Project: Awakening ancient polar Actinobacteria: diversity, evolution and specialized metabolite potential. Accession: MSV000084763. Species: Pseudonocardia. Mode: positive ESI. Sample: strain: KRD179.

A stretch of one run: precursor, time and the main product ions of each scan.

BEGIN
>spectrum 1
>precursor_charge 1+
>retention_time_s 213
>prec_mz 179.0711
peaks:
165.0596: 1000
156.0544: 446
177.0071: 103
158.9968: 75
57.0700: 43
155.0188: 37
173.0296: 33
END

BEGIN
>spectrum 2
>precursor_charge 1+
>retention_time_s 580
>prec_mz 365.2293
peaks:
122.0819: 1000
284.0671: 219
252.3096: 101
314.2175: 71
143.8819: 69
257.2374: 68
111.1219: 68
257.2530: 67
92.1100: 67
116.9151: 66
END

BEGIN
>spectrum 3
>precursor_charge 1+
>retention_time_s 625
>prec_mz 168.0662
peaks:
84.9601: 1000
143.9974: 403
125.9868: 397
168.0662: 105
162.0083: 67
102.9707: 54
END

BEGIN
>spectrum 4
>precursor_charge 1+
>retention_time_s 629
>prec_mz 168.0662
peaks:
84.9601: 1000
143.9974: 430
125.9868: 423
168.0661: 134
162.0080: 81
102.9707: 63
END

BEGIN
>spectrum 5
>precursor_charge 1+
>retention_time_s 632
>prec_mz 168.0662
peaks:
84.9602: 1000
125.9868: 422
143.9975: 387
168.0662: 121
162.0082: 71
102.9708: 59
END

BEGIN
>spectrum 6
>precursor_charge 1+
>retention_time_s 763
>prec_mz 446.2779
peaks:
136.0625: 1000
275.2009: 168
284.0667: 138
293.2115: 116
389.7953: 86
389.8163: 66
257.2087: 52
156.9847: 47
261.8783: 45
389.7724: 43
END

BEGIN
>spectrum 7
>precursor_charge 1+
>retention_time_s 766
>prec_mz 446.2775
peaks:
136.0624: 1000
275.2013: 177
293.2120: 99
284.0669: 83
389.7901: 61
257.1901: 50
257.2383: 38
410.2563: 35
END

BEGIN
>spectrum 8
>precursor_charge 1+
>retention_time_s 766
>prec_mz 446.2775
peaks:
136.0624: 1000
275.2014: 153
293.2111: 98
284.0670: 76
137.0659: 43
389.2508: 42
257.2302: 36
389.7549: 35
389.8204: 34
END

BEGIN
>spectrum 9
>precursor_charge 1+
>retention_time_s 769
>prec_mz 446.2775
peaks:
136.0625: 1000
284.0666: 158
275.2019: 128
293.2116: 100
389.8021: 95
389.8294: 85
418.6793: 65
389.2494: 58
410.2580: 55
257.2421: 52
END

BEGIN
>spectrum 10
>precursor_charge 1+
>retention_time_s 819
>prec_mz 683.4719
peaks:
353.2303: 1000
371.2287: 626
335.2083: 105
565.3584: 102
389.8072: 82
647.4388: 82
284.0673: 78
645.9118: 60
271.1391: 47
354.2204: 40
END

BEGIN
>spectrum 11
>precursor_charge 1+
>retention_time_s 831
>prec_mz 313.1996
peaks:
271.1523: 1000
200.1652: 444
284.0671: 135
272.1559: 117
277.2172: 113
89.9093: 52
202.2444: 39
224.8553: 36
79.9029: 35
257.2690: 35
END

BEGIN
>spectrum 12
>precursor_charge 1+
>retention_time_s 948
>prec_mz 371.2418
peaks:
329.1943: 1000
330.1978: 169
284.0663: 73
END

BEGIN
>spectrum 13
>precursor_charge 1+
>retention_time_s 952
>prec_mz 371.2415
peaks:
329.1942: 1000
330.1978: 120
284.0663: 81
257.2658: 37
252.2509: 31
END

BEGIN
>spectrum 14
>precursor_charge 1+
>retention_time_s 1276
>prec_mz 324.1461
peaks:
172.1160: 1000
116.0534: 310
284.0670: 191
89.9034: 76
275.0183: 73
252.2078: 71
173.1187: 68
308.7511: 63
126.8853: 60
257.2680: 59
END

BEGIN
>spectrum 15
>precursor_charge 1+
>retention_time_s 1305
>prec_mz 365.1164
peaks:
247.0737: 1000
284.0668: 139
248.0767: 93
335.1593: 67
265.0824: 54
257.1671: 50
179.1289: 48
257.1395: 44
257.2726: 44
147.1916: 42
END

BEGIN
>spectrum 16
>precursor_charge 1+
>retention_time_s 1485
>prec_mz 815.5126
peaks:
729.4039: 1000
730.4063: 398
284.0668: 263
389.8259: 150
645.7026: 126
448.4041: 109
389.7603: 92
472.6899: 91
418.7213: 90
551.3043: 89
END

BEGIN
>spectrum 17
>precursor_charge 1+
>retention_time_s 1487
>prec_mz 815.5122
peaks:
729.4034: 1000
730.4073: 326
284.0670: 178
389.8177: 154
551.3029: 140
645.7371: 125
689.3699: 97
448.4249: 86
809.1340: 86
257.2299: 71
END

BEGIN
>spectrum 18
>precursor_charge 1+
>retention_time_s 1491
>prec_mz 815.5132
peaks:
729.4036: 1000
730.4064: 366
551.3044: 210
284.0666: 203
689.3713: 176
389.8332: 155
463.2534: 112
567.3004: 101
645.7756: 96
472.6699: 94
END

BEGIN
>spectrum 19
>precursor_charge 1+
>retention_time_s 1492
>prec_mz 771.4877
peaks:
685.3780: 1000
686.3806: 262
284.0666: 151
507.2776: 134
645.7496: 120
389.8070: 94
257.2211: 86
645.3479: 77
389.7712: 75
448.4447: 65
END

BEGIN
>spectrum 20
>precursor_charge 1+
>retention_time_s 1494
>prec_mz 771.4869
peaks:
685.3779: 1000
686.3818: 291
284.0665: 148
507.2792: 127
389.8382: 120
523.2753: 87
645.7303: 83
419.2262: 75
257.2802: 70
418.6992: 61
END

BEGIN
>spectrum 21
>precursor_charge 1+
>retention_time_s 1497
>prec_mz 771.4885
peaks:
685.3785: 1000
686.3813: 384
507.2786: 218
284.0663: 179
389.8224: 153
645.7312: 148
645.3461: 144
448.4275: 93
523.2762: 86
419.2255: 83
END

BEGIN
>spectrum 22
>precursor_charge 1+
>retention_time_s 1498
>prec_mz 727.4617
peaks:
641.3514: 1000
642.3557: 319
284.0672: 148
463.2527: 137
601.3186: 114
472.6750: 93
645.7363: 76
418.7028: 72
389.7955: 69
655.3700: 68
END

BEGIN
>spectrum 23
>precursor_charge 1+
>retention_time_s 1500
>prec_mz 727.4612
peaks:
641.3515: 1000
642.3553: 332
284.0669: 151
463.2520: 129
601.3232: 113
645.7590: 106
389.8513: 92
479.2473: 80
655.3665: 70
375.2003: 59
END

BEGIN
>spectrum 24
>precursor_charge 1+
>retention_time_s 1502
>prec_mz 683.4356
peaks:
597.3259: 1000
598.3295: 282
284.0669: 185
389.8320: 145
645.7565: 119
419.2243: 119
557.2964: 100
331.1721: 78
472.7189: 78
257.2227: 74
END

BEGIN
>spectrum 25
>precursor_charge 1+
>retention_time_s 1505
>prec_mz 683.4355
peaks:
597.3254: 1000
598.3300: 306
284.0671: 109
557.2943: 107
419.2255: 96
389.8255: 82
331.1736: 69
645.7635: 61
228.7406: 53
418.7010: 46
END

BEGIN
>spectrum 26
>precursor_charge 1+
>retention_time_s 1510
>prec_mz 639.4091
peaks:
553.2993: 1000
554.3032: 284
375.1997: 132
284.0667: 128
513.2655: 115
257.2415: 95
389.8235: 92
567.3174: 69
271.1519: 66
287.1462: 65
END

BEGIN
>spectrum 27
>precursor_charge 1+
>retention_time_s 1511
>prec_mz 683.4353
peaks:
597.3256: 1000
598.3281: 344
419.2259: 211
557.2935: 175
284.0669: 157
645.7675: 130
389.8122: 127
331.1739: 108
243.1207: 103
435.2205: 93
END

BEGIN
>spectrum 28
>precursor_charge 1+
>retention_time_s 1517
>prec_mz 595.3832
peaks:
509.2730: 1000
469.2418: 318
510.2772: 215
284.0676: 204
331.1721: 120
389.8102: 102
243.1201: 88
257.2829: 88
448.4611: 84
347.1688: 75
END

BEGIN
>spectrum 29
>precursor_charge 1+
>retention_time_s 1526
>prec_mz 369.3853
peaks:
324.3268: 1000
325.3303: 194
284.0665: 81
END

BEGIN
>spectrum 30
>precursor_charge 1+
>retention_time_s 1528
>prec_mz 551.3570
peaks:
465.2466: 1000
425.2153: 505
284.0669: 242
287.1473: 227
466.2495: 213
389.8296: 133
257.2637: 127
199.0947: 115
303.1418: 85
389.8531: 80
END
